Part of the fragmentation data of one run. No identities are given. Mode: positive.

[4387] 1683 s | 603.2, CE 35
- >50%: 412.2
- 15-50%: 395.2 411.2 586.1
- 4-15%: 296.1 394.2 558.3 587.3
- <4%: 187.0 295.0 430.3 557.2 568.3 585.2

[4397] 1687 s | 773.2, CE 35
- >50%: 303.1 611.1
- 15-50%: 465.1
- <4%: 627.0

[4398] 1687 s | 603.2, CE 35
- >50%: 411.2
- 15-50%: 394.1 585.2
- 4-15%: 295.0 557.2 586.2
- <4%: 186.9 429.3

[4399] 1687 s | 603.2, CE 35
- >50%: 411.1 412.2
- 15-50%: 395.1 586.2
- 4-15%: 295.1 296.0 394.2 558.3 585.3 587.2
- <4%: 187.1 393.6 430.3 557.3

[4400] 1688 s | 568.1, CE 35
- >50%: 550.1

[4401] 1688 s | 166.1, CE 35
- >50%: 119.9
- 4-15%: 148.9

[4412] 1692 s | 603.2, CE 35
- >50%: 411.2
- 15-50%: 394.2
- 4-15%: 295.1 557.3 585.2 586.3
- <4%: 429.3

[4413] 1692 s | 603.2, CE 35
- >50%: 411.2 412.2
- 15-50%: 394.1 395.2 586.2
- 4-15%: 295.1 296.1 558.2 585.2 587.2
- <4%: 242.0 284.1 442.2 470.2 557.2

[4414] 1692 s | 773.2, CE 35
- >50%: 303.1 611.1
- 15-50%: 465.1 612.1
- 4-15%: 304.2 466.1

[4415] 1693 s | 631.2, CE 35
- >50%: 469.1
- 15-50%: 307.0
- 4-15%: 289.1 611.5 613.4 621.9
- <4%: 227.2 244.1 386.6 387.4 432.6 440.6 480.9 497.3 506.4 533.3 544.2 571.6 577.5 601.3 612.4 622.8

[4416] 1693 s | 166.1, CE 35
- >50%: 119.9
- 4-15%: 148.9

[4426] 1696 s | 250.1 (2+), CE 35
- >50%: 241.6
- 15-50%: 385.2
- 4-15%: 97.9 114.9 209.2 291.1 411.1
- <4%: 386.3

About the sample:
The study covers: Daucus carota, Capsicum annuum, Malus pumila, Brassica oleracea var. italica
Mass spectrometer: LTQ-FT (Thermo Fisher Scientific)
Sample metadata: isolate: KDRI2022_SE62_KP006; organism: Solanum melongena; tissue: fruit
Project: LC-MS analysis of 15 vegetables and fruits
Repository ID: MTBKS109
